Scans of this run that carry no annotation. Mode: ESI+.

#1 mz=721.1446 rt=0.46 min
196.0342|0.185
221.0031|0.108
350.0856|0.036
372.0664|1.000
373.0697|0.162
721.1429|0.048

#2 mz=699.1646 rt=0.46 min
196.0341|0.221
210.0505|0.037
221.0023|0.143
275.9879|0.038
372.0654|1.000
373.0677|0.160
374.0717|0.033

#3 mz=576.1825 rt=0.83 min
121.0272|0.471
122.0308|0.047
146.0581|0.108
159.0891|0.032
188.0703|1.000
189.0730|0.104
196.0594|0.637
197.0631|0.090
205.0972|0.127

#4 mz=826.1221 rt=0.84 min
146.0608|0.050
188.0701|0.414
189.0733|0.051
205.0970|0.146
622.0287|1.000
623.0294|0.162

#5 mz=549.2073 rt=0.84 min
144.0786|0.035
146.0575|0.131
159.0933|0.038
188.0701|1.000
189.0742|0.143
205.0977|0.093

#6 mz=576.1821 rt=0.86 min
121.0276|0.507
122.0321|0.041
146.0598|0.141
188.0697|1.000
189.0735|0.135
196.0592|0.570
197.0607|0.065
205.0966|0.116

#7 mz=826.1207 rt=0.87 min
188.0701|0.466
189.0742|0.056
205.0968|0.117
622.0300|1.000
623.0320|0.154

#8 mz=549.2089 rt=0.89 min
146.0593|0.163
170.0585|0.040
188.0699|1.000
189.0730|0.145
205.0946|0.132
206.0997|0.037

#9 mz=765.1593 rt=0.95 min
196.0627|0.057
218.0142|0.163
218.0410|1.000
219.0489|0.142
394.0154|0.055
394.0721|0.568
395.0807|0.113
396.0603|0.109

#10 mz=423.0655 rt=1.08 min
98.0958|0.037
163.0402|0.036
180.0354|0.046
196.0226|0.051
200.1258|0.037
208.0609|0.086
211.9866|0.060
212.0096|0.149
227.0258|0.200
238.0675|0.053
242.0315|0.082
244.1204|0.048
246.9898|0.048
247.0344|1.000
248.0378|0.050
375.2228|0.046

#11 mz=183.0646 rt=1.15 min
117.0432|0.107
118.0496|0.040
134.0461|0.073
135.0543|1.000
137.0212|0.039
145.0504|0.032
150.0423|0.246
165.0489|0.032

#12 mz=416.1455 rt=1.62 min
91.0552|0.103
92.0617|0.033
102.0488|0.043
124.0013|0.043
129.0635|0.051
130.0477|0.459
134.0120|0.030
136.0726|0.095
142.0165|0.054
147.0762|0.122
160.0242|0.109
174.0192|0.040
178.0363|0.053
185.0223|0.075
188.0375|0.058
192.0300|0.099
203.0291|0.075
206.0503|0.094
210.0434|0.081
218.0462|0.052
221.0443|0.129
224.0541|0.073
236.0585|0.149
241.0434|0.030
248.0536|0.050
259.0753|0.580
260.0698|0.116
275.0476|0.031
277.0854|1.000
278.0825|0.127
279.0974|0.043
295.0788|0.037
295.0975|0.038
331.0974|0.032
344.1296|0.076
405.1349|0.040

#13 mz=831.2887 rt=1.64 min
259.0756|0.257
260.0726|0.048
277.0380|0.037
277.0857|1.000
278.0889|0.091
287.0971|0.075
295.0892|0.051
300.0938|0.040
303.0648|0.059
321.0757|0.086
339.0876|0.158
340.0864|0.059
344.1290|0.414
345.1202|0.100
377.1111|0.031
395.1334|0.036
431.1174|0.033
435.1255|0.053
449.1428|0.047
461.1820|0.049
462.1752|0.061
479.1960|0.229
480.1930|0.046
485.1170|0.061
503.1251|0.053
505.1686|0.042
523.1828|0.211
524.1793|0.059
549.1565|0.045
565.0746|0.054
567.1741|0.673
568.1793|0.257

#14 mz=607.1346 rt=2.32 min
179.0233|0.039
254.9074|0.043
255.0641|1.000
255.9931|0.059
256.0651|0.204
431.0984|0.111

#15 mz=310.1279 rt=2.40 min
85.0278|0.276
86.0196|0.051
93.0350|0.062
121.0304|0.054
123.0424|0.127
134.0163|0.056
135.0463|0.114
144.1066|0.054
149.0229|1.000
150.0247|0.131
167.0338|0.404
217.0367|0.042
231.0094|0.043
251.0591|0.182
253.0622|0.043
256.1611|0.041
260.0367|0.043

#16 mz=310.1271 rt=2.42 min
85.0286|0.369
93.0347|0.084
94.0359|0.042
121.0296|0.053
123.0406|0.047
124.0557|0.030
135.0409|0.035
144.1057|0.092
148.9945|0.047
149.0225|1.000
150.0304|0.103
162.0062|0.031
167.0343|0.321
168.0356|0.043
175.0327|0.034
176.0257|0.031
208.0331|0.031
239.9494|0.037
244.0592|0.030
251.0553|0.289
252.0583|0.072
310.1294|0.059

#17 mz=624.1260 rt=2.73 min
393.9693|0.033
475.9940|0.030
477.9904|0.062
540.0061|0.140
558.0172|0.044
622.0284|1.000

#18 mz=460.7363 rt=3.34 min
112.0874|0.115
120.0807|0.294
126.0521|0.088
140.0748|0.081
157.1020|0.116
166.0847|0.086
167.1172|0.125
171.0788|0.150
185.0897|0.111
192.1115|0.116
195.1161|0.187
209.1386|0.157
217.1028|0.072
226.1318|0.064
228.1237|0.059
237.1368|0.162
254.1600|0.111
263.1387|1.000
264.1395|0.135
265.1452|0.063
268.1287|0.148
285.1017|0.064
290.1519|0.074
303.1016|0.057
318.1436|0.107
350.1593|0.057
359.1666|0.065
377.1803|0.141
378.1860|0.089
379.2101|0.125
387.2019|0.055
396.2331|0.126
408.2071|0.066
415.1934|0.100
424.2311|0.249
425.2388|0.144

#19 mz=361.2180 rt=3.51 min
123.1178|0.042
149.0616|0.062
186.1035|0.045
189.0459|0.075
205.0942|0.058
207.0576|0.142
233.0645|0.068
251.0722|0.053
255.0829|0.046
277.0924|0.064
303.1137|0.045
359.1926|0.096
359.6816|0.059
361.2189|1.000

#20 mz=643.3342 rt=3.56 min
148.0480|0.017
149.0481|0.014
313.9547|0.014
322.1880|0.014
403.0436|0.015
625.3143|0.043
641.3385|0.014
643.3332|1.000

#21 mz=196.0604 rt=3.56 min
77.0425|0.048
104.0477|0.374
107.0463|0.101
135.0458|0.056
136.0537|0.075
160.0411|0.233
161.0431|0.067
178.0490|1.000
179.0525|0.098

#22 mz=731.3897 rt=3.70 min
98.0242|0.589
129.0983|0.589
147.0466|0.623
149.0532|0.541
167.0848|0.671
191.0866|0.562
197.0875|0.528
229.1185|0.562
240.1350|1.000
244.1425|0.884
281.1318|0.541
610.0619|0.562

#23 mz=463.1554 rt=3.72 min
151.0756|0.323
152.0769|0.058
181.0138|0.032
199.0254|0.120
207.0527|0.041
287.1254|1.000
288.1277|0.205
321.1011|0.066
339.1157|0.117
340.1132|0.033
463.1587|0.387

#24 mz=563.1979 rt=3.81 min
110.0750|0.034
251.1268|0.036
301.1440|0.032
333.0685|0.081
345.0648|0.042
345.1891|0.037
378.0566|0.038
389.2539|0.063
390.2505|0.032
527.2224|0.227
528.2302|0.041
529.2149|0.050
563.1998|1.000

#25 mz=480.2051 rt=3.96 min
135.0807|1.000
136.0827|0.093
171.0782|0.048
173.0949|0.156
174.1046|0.073
177.0842|0.041
187.0725|0.051
191.1111|0.051
193.0871|0.066
197.0763|0.038
207.0832|0.064
209.1158|0.776
210.1218|0.173
223.0772|0.058
251.1204|0.072
255.1054|0.032
279.0371|0.037
283.1048|0.050
341.1787|0.039
399.1628|0.034
430.0740|0.040

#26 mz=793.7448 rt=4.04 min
101.0724|0.065
136.0781|0.086
169.0971|0.100
169.1311|0.086
183.1493|0.244
185.0576|0.101
185.0922|0.112
197.1277|0.198
203.0710|0.138
211.1445|0.303
213.0843|1.000
215.0646|0.067
242.1528|0.097
263.1393|0.085
282.1775|0.082
284.1211|0.651
285.1276|0.122
298.1749|0.158
321.1895|0.067
328.1135|0.108
339.1990|0.314
410.2232|0.090
425.1299|0.128
443.1282|0.080
443.1496|0.114
444.1386|0.071
466.2569|0.102
469.1338|0.072
514.1710|0.277
623.3232|0.094
717.0582|0.077
755.4200|0.092
763.8912|0.099
764.3893|0.074
764.4289|0.079
764.9294|0.078

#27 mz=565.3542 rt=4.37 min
94.0317|0.074
147.1077|0.058
316.9437|0.055
565.3576|1.000

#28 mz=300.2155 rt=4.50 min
100.0752|0.376
101.0801|0.072
128.0098|0.034
128.0697|1.000
129.0739|0.107
142.0847|0.627
174.0936|0.033
188.0637|0.052
188.0920|0.225
189.0942|0.036
254.2079|0.107

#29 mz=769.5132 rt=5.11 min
110.0715|0.085
120.0790|0.481
121.0842|0.058
129.1019|0.200
130.0675|0.080
136.0747|0.308
147.0430|0.074
159.0429|0.064
159.0895|0.283
162.0864|0.124
173.0889|0.074
182.0780|0.063
186.0858|0.081
187.0776|0.092
199.0699|0.070
201.0869|0.089
207.0724|0.105
207.1131|1.000
208.1149|0.144
216.0984|0.063
226.1172|0.070
227.0687|0.073
227.0973|0.082
233.1316|0.068
233.1643|0.064
235.1047|0.306
236.1108|0.067
271.1145|0.059
282.1310|0.057
285.1355|0.064
301.1252|0.080
310.1765|0.080
315.1283|0.071
364.1626|0.089
386.6765|0.059
536.2702|0.075

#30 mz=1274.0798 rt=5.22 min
119.0817|0.162
129.1022|0.321
136.0734|0.262
159.0895|0.144
195.0782|0.143
204.0839|0.147
212.1021|0.217
226.1147|0.178
230.1143|0.940
231.1175|0.143
242.1817|0.165
247.1418|0.136
265.1195|0.116
274.0943|0.257
337.1468|0.157
354.1750|0.253
355.1795|0.111
358.1710|1.000
359.1758|0.213
455.2206|0.116
462.2195|0.408
469.1978|0.131
492.2155|0.103
575.2994|0.448
580.2367|0.118
581.2295|0.119
583.2791|0.125
598.2607|0.168
599.2522|0.119
711.3555|0.106
729.2805|0.192
761.4048|0.354
762.4243|0.136
874.4796|0.257
875.5021|0.161
973.5560|0.120

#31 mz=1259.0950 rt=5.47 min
120.0788|0.213
129.0933|0.085
130.0537|0.161
136.0711|0.204
138.0530|0.105
141.0981|0.105
147.0742|0.205
169.0987|0.139
180.1136|0.077
187.1057|0.121
195.1102|0.078
204.0899|0.154
216.1076|0.104
231.0927|0.072
243.1372|0.073
247.1477|0.079
248.0756|0.071
248.1239|0.472
249.1245|0.131
251.1014|0.074
262.1195|0.170
270.1460|0.197
274.0924|0.094
288.1539|0.184
311.1477|0.118
382.2191|0.071
398.2085|0.099
400.2108|0.140
416.2123|1.000
417.2176|0.162
418.2180|0.075
440.2133|0.157
441.2249|0.078
544.2736|0.123
590.2972|0.081
608.2826|0.081

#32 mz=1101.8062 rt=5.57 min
86.0949|0.112
120.0794|0.633
129.1020|0.227
130.0477|0.188
136.0764|0.346
147.0779|0.188
169.0974|0.267
187.1051|0.216
201.1242|0.311
214.1209|0.109
216.0961|0.188
219.1465|0.101
230.1147|0.274
248.1239|0.764
249.1285|0.100
269.1262|0.112
270.1419|0.344
283.1430|0.169
288.1175|0.105
288.1521|0.331
311.1355|0.120
330.1781|0.112
398.2002|0.181
400.2106|0.161
416.2104|1.000
417.2177|0.232
439.2019|0.118
440.2119|0.277
511.2528|0.161
529.2587|0.142
544.2577|0.117
556.2774|0.145
594.2549|0.102
628.3322|0.108
702.3427|0.213
944.4731|0.127

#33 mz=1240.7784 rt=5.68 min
120.0792|0.120
121.0815|0.085
136.0734|0.178
169.0945|0.275
170.1042|0.085
186.1262|0.060
187.1062|0.079
191.1085|0.087
201.1236|0.075
212.0973|0.079
216.0986|0.062
235.1146|0.068
248.1204|0.072
251.1008|0.080
252.1327|0.075
262.1160|0.061
270.1440|0.212
271.1447|0.062
272.1769|0.082
283.1428|0.079
288.1127|0.100
288.1557|1.000
289.1592|0.124
311.1716|0.115
379.1596|0.074
398.2083|0.076
400.2199|0.097
416.2097|0.188
417.2252|0.069
423.2061|0.072
440.1391|0.062
440.2153|0.149
441.2088|0.072
511.2591|0.070
529.2617|0.078
687.3740|0.064

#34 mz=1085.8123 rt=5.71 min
120.0812|0.329
121.0822|0.093
129.1021|0.101
136.0746|0.463
137.0798|0.054
141.1002|0.080
147.0748|0.077
169.0979|0.218
187.1051|0.060
201.1176|0.062
216.0996|0.114
229.1155|0.099
240.1337|0.057
251.1067|0.063
270.1409|0.132
283.1334|0.061
283.1701|0.054
288.1540|1.000
289.1555|0.089
311.1725|0.055
312.1572|0.058
379.1587|0.086
382.2095|0.056
398.1707|0.058
398.1991|0.061
401.2140|0.066
416.2140|0.215
437.1933|0.065
440.2116|0.223
441.2207|0.113
529.2722|0.063
556.2708|0.099
574.2838|0.055
626.2821|0.061
628.3290|0.062
816.3903|0.064

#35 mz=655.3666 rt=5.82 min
337.1593|0.169
338.1580|0.057
339.1778|1.000
340.1780|0.145
341.1898|0.040
619.2698|0.034

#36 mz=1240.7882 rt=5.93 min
101.0719|0.064
104.1053|0.078
120.0793|0.240
136.0760|0.281
137.0805|0.111
141.1005|0.101
169.0961|0.207
170.0982|0.073
184.0656|0.087
187.1068|0.091
201.1209|0.089
216.0957|0.062
229.1188|0.089
230.1177|0.102
254.1485|0.064
270.1460|0.246
274.0956|0.100
283.1508|0.082
288.1561|1.000
289.1630|0.148
292.1041|0.066
297.1590|0.102
330.1694|0.086
366.1813|0.063
383.1996|0.069
398.2066|0.106
400.2259|0.064
416.1703|0.075
416.2167|0.177
417.2155|0.086
431.2186|0.093
440.2119|0.135
490.2906|0.135
511.2515|0.087
527.2591|0.071
816.3871|0.080

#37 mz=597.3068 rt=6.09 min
95.0818|0.038
98.9831|0.083
104.1071|0.057
107.0838|0.031
109.1054|0.041
135.1121|0.046
147.1139|0.031
151.1465|0.040
155.0074|0.122
163.1538|0.049
173.0197|0.046
175.1480|0.043
184.0754|0.036
261.0361|0.104
263.2361|0.057
317.0649|0.034
335.0664|0.072
337.2726|1.000
338.2784|0.317
481.2355|0.030

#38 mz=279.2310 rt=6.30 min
95.0853|0.031
104.1059|0.342
105.1135|0.037
112.9899|0.070
118.9217|0.055
119.0167|0.036
124.9980|0.162
130.9996|0.055
136.9285|0.169
149.0106|0.108
150.0081|0.032
150.0385|0.032
154.9414|0.093
162.9463|0.100
163.0185|0.064
166.0635|0.033
172.9519|0.211
180.9322|0.033
180.9570|0.053
181.0249|0.098
184.0723|1.000
185.0754|0.049
190.9639|0.362
192.9559|0.128
198.9670|0.179
210.9718|0.055
216.9780|0.419
226.0137|0.034
228.9830|0.196
229.9819|0.032
232.9706|0.030
234.9907|0.033
240.0978|0.058
244.0263|0.035
246.9895|0.058
258.0378|0.058

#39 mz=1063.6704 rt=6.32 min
104.1065|0.193
184.0732|0.420
502.3308|0.050
520.3414|1.000
521.3447|0.256
522.3472|0.043
526.3304|0.044
544.3414|0.948
545.3448|0.268
546.3482|0.047
1063.6713|0.292

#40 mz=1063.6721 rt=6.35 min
104.1062|0.229
184.0724|0.457
502.3283|0.052
520.3388|1.000
521.3420|0.260
522.3449|0.042
526.3287|0.046
542.3220|0.064
544.3387|0.961
545.3418|0.260
546.3453|0.046
1063.6711|0.180

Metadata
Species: Homo sapiens
MS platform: maXis
Material: plasma
Study: S aureus infection biomarkers
Repository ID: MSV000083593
